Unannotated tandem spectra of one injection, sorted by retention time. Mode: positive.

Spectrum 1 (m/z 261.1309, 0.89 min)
```text
143.0707 49
229.0491 126
259.0972 64
261.1306 999
```

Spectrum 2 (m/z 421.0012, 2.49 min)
```text
85.0245 75
117.0150 54
120.0787 58
182.9977 90
200.9874 118
202.9848 78
221.0191 940
223.0140 310
238.9834 999
240.9817 779
241.9840 62
242.9785 109
419.0027 701
421.0009 752
```

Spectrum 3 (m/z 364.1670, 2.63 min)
```text
129.1036 293
136.0759 320
216.0898 194
219.1445 196
305.1577 999
364.1644 877
```

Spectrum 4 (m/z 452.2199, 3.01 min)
```text
143.1182 70
201.1276 72
240.1383 60
345.1581 60
363.1611 60
393.2090 999
394.2137 94
395.2145 97
452.2216 777
```

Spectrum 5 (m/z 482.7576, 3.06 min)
```text
84.0798 266
86.0952 827
110.0701 683
120.0787 186
129.1013 177
181.1087 317
199.1814 999
209.1022 266
227.1027 250
227.1798 424
253.0922 243
328.1251 449
399.1633 210
480.2404 182
```

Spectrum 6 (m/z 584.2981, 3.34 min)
```text
84.0831 74
129.0967 90
199.1809 104
259.1027 73
297.1069 119
339.1783 74
385.2174 109
411.1953 132
501.3024 138
525.2899 447
527.2900 200
553.2693 163
558.0116 106
584.2979 999
```

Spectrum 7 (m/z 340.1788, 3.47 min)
```text
89.0602 999
163.0278 426
177.1156 484
323.1222 400
340.1803 873
```

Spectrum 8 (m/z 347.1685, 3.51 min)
```text
107.0493 112
131.0479 45
173.0585 42
189.0543 26
197.0963 29
207.0800 93
221.0947 44
225.0907 999
226.0952 130
249.0906 61
253.0846 35
267.1013 230
268.1047 52
285.1112 116
```

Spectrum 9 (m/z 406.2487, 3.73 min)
```text
133.0851 96
137.0589 559
191.0702 120
203.0699 120
219.0657 308
253.0866 157
285.1137 441
286.1158 111
295.0946 86
327.1231 999
328.1278 106
337.1104 106
345.1318 199
355.1169 218
```

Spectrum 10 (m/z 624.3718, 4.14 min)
```text
393.9703 24
475.9949 21
477.9899 42
540.0061 118
558.0179 35
622.0289 999
```

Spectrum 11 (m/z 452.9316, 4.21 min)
```text
89.0588 142
128.0704 82
133.0849 164
168.1048 41
177.1100 93
207.0926 46
256.2169 38
430.3283 97
431.3347 116
432.3386 999
433.3455 141
```

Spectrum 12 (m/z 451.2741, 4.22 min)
```text
128.0704 167
161.1320 45
255.2113 26
273.2206 37
430.3317 999
431.3349 467
432.3387 76
```

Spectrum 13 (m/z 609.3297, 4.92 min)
```text
129.1012 65
221.0914 42
301.1498 39
317.1512 160
318.1555 42
331.1645 202
332.1677 53
484.2442 999
485.2452 405
486.2549 37
609.3270 177
```

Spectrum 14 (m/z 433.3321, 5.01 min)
```text
147.1165 283
157.0994 475
159.1175 262
185.1371 269
303.2378 472
372.2902 793
373.2857 279
390.3009 751
397.3019 276
414.3114 999
```

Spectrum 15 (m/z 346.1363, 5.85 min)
```text
136.9216 999
138.9169 88
154.9325 337
172.9432 107
225.1521 37
305.1057 67
323.1161 60
```

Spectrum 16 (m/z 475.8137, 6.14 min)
```text
89.0611 679
133.0876 999
147.0829 582
173.0989 150
177.1150 440
191.1092 317
259.2093 145
261.1362 238
305.1630 328
349.1894 430
393.2154 385
437.2435 493
438.2484 127
451.2376 252
```

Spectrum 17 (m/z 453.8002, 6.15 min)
```text
89.0611 914
133.0884 999
147.0831 795
173.1001 158
177.1150 351
191.1101 405
259.2093 172
261.1350 381
305.1632 527
349.1861 219
393.2173 628
407.2135 237
437.2457 379
451.2374 416
```

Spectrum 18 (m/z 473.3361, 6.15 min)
```text
89.0612 773
133.0878 999
144.0791 180
147.0826 675
177.1153 550
191.1100 398
259.2106 153
261.1369 235
305.1625 430
349.1893 282
393.2156 495
407.2114 169
437.2437 596
451.2394 244
```

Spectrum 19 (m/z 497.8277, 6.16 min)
```text
89.0608 848
102.0687 149
133.0880 999
144.0793 161
147.0826 531
173.0993 139
177.1149 495
191.1100 214
305.1628 170
349.1890 233
393.2173 266
437.2445 322
481.2717 376
495.2672 252
```

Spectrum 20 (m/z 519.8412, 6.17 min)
```text
87.0450 134
89.0611 747
133.0880 999
144.0792 190
147.0820 379
166.0928 127
173.0994 138
177.1150 504
191.1097 195
349.1894 197
393.2163 201
437.2451 308
481.2716 311
495.2647 163
```

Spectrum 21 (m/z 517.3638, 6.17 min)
```text
89.0610 673
133.0876 999
144.0788 151
147.0829 244
166.0933 117
177.1148 439
191.1099 175
221.1421 116
305.1641 120
349.1909 161
393.2183 169
437.2427 279
481.2704 352
495.2660 160
```

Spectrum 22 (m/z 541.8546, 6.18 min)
```text
89.0608 659
102.0688 123
133.0878 999
144.0793 188
147.0830 227
177.1145 428
191.1102 123
221.1421 134
349.1900 129
393.2172 203
437.2440 201
481.2701 260
525.2976 252
539.2937 156
```

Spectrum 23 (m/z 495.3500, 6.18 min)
```text
89.0612 685
133.0878 999
144.0788 162
147.0831 432
177.1150 551
191.1103 203
221.1420 138
259.2126 172
305.1617 165
349.1902 200
393.2175 299
437.2434 500
451.2391 181
481.2726 397
```

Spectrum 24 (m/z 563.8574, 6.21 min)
```text
89.0592 27
133.0854 47
177.1116 26
294.2039 999
295.2074 153
```

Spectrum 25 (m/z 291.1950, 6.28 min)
```text
112.0362 119
128.0011 165
142.9886 92
217.0499 103
223.1366 279
225.1498 128
241.1484 177
242.1482 73
259.1566 93
266.1426 73
266.1778 999
267.1817 116
284.1904 672
285.1910 166
```

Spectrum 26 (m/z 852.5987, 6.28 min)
```text
310.1693 89
316.1859 999
328.1798 78
399.2164 44
537.3948 31
581.3831 472
582.3871 149
583.3892 29
752.5143 27
757.4715 87
758.4726 35
```

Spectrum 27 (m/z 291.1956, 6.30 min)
```text
90.0567 82
112.0370 161
112.9787 58
128.0025 84
217.0506 72
223.1381 512
241.1449 130
243.1637 92
259.1600 111
266.1800 999
267.1816 135
282.1685 95
284.1906 776
285.1941 104
```

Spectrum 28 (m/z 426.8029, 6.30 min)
```text
90.0545 250
223.1374 222
241.1480 270
266.1797 999
267.1842 184
272.2212 109
284.1906 889
285.1935 113
302.1985 310
310.1685 971
311.1714 245
328.1790 752
329.1816 171
346.1894 114
```

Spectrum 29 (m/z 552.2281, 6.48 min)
```text
145.0761 105
171.0670 75
192.0801 242
193.0854 36
319.1230 50
320.1192 46
321.1281 56
334.1331 270
335.1386 119
336.1502 999
337.1525 196
362.1393 69
380.1548 40
550.3392 195
```

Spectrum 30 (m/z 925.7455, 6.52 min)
```text
86.0954 98
129.1028 115
133.0870 73
187.1081 999
209.0904 73
242.1834 90
298.1374 82
300.1571 61
316.1493 66
428.2500 78
499.2840 97
612.3705 64
922.0099 365
922.9988 121
```

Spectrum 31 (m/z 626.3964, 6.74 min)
```text
478.9907 29
540.0083 19
541.0125 70
542.0064 18
622.0385 21
623.0320 521
624.0335 155
626.3969 999
```

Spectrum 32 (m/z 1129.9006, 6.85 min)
```text
149.1319 33
163.1481 26
169.1217 28
177.1635 25
195.1369 33
209.1530 25
249.1852 31
263.2003 35
323.2731 38
341.2838 133
342.2871 30
359.2947 999
360.2981 262
361.3009 34
```

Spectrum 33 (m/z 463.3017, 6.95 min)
```text
127.0355 21
128.9503 21
175.1472 21
199.0926 17
397.2408 23
419.2529 185
420.2590 37
450.2592 18
463.3018 999
```

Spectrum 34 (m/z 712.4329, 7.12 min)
```text
711.4298 999
712.4306 385
```

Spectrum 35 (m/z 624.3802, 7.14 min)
```text
393.9695 28
475.9936 24
477.9891 40
540.0067 108
558.0155 34
622.0282 999
624.3784 62
```

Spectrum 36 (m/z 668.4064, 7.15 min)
```text
622.0294 78
668.4073 999
```

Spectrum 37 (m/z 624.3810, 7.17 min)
```text
393.9705 25
475.9933 23
477.9886 42
540.0051 117
558.0181 32
622.0283 999
```

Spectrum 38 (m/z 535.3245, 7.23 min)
```text
128.9536 44
535.3239 999
```

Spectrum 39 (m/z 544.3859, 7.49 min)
```text
101.0593 999
128.9533 133
233.1896 254
277.2192 126
```

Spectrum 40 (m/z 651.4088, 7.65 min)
```text
372.2523 27
651.4070 999
```

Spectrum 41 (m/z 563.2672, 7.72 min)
```text
128.9518 72
563.2677 999
```

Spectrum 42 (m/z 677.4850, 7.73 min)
```text
89.0588 49
133.0859 54
177.1116 59
677.4806 999
```

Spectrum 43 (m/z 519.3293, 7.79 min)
```text
128.9527 123
251.0457 35
307.1111 35
519.3290 999
```

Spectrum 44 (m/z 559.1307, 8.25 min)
```text
207.0326 95
209.0309 82
223.0649 116
224.0638 82
225.0610 118
282.0507 59
283.0466 97
285.0108 76
301.0623 67
355.0699 88
357.0674 269
358.0705 94
359.0652 57
559.1308 999
```

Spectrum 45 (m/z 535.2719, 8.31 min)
```text
266.9984 37
355.0707 83
435.2557 69
436.2529 38
507.2755 109
508.2846 100
535.2690 999
```

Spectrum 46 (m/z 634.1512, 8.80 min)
```text
223.0639 74
224.0653 107
225.0583 70
269.0005 57
269.9980 54
283.0504 58
285.0079 53
287.0086 61
355.0699 70
356.0674 81
357.0675 149
358.0659 135
359.0661 61
634.1513 999
```

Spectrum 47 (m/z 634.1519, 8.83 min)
```text
128.9546 57
184.8858 94
223.0601 95
224.0682 93
225.0604 89
226.0464 65
267.9989 74
299.0544 62
300.0612 65
356.0594 60
357.0660 108
358.0681 98
359.0633 84
634.1509 999
```

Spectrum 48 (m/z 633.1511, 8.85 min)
```text
223.0638 143
224.0625 101
225.0602 130
266.9983 69
268.0009 76
268.9946 96
285.0098 64
321.2574 63
355.0699 127
356.0684 104
357.0674 341
358.0664 80
431.0813 89
633.1505 999
```

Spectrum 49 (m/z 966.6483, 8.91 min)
```text
115.0754 13
165.0904 15
177.1123 12
254.2103 85
255.2211 36
298.2394 25
945.6811 28
946.6641 22
966.6520 999
```

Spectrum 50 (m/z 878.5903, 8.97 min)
```text
89.0597 10
233.1783 9
254.2119 71
255.2175 13
298.2356 9
299.2445 10
857.6188 10
858.6370 13
878.5964 999
```

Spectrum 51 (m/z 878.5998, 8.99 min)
```text
117.0903 8
254.2111 40
255.2155 23
299.2393 8
675.4381 8
858.6276 12
878.5966 999
```

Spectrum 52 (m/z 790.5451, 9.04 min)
```text
184.0741 15
254.2133 25
255.2169 10
298.2403 12
299.2416 13
790.5451 999
```

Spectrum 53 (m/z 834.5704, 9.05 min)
```text
133.0863 36
834.5701 999
```

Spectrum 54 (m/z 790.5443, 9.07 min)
```text
87.0431 9
89.0590 12
117.0888 14
140.0671 13
184.0722 29
210.1117 11
254.2118 19
605.5498 13
790.5439 999
```

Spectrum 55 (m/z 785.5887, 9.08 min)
```text
184.0725 303
254.2112 999
255.2152 254
298.2409 239
299.2435 78
586.3912 209
768.5656 287
769.5645 362
```

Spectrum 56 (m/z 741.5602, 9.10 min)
```text
164.9213 56
175.1330 51
233.1932 48
254.2106 999
255.2146 202
298.2355 128
299.2432 68
342.2647 41
430.2427 69
542.3651 249
543.3713 42
724.5410 182
725.5484 100
726.5218 51
```

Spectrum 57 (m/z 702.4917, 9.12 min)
```text
184.8900 9
256.2222 8
298.2351 7
412.2823 8
449.2935 13
699.4233 7
702.4911 999
```

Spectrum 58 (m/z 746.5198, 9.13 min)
```text
128.9550 34
746.5165 999
```

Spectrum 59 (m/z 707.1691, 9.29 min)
```text
223.0637 75
224.0627 37
281.0537 60
282.0512 39
283.0478 49
299.0616 38
301.0577 36
343.0132 42
355.0724 104
356.0681 75
357.0682 150
358.0697 39
361.0276 36
707.1699 999
```

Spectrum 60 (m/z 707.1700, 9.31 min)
```text
223.0647 62
225.0519 64
266.9973 80
282.0576 52
283.0528 67
342.0244 63
343.0180 71
355.0711 125
356.0699 115
357.0669 137
359.0317 57
361.0216 72
431.0809 60
707.1713 999
```

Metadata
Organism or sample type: Homo sapiens
MS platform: maXis
Preparation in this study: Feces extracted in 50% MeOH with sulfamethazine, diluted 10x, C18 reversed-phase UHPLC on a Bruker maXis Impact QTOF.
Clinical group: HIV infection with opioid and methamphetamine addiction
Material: feces
Method: C18 RP-UHPLC, Bruker maXis Impact
Extract: 50% methanol
Treatment: with buffer
Data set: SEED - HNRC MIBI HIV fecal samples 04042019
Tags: CMI, SEED, HIV, fecal, Human
Repository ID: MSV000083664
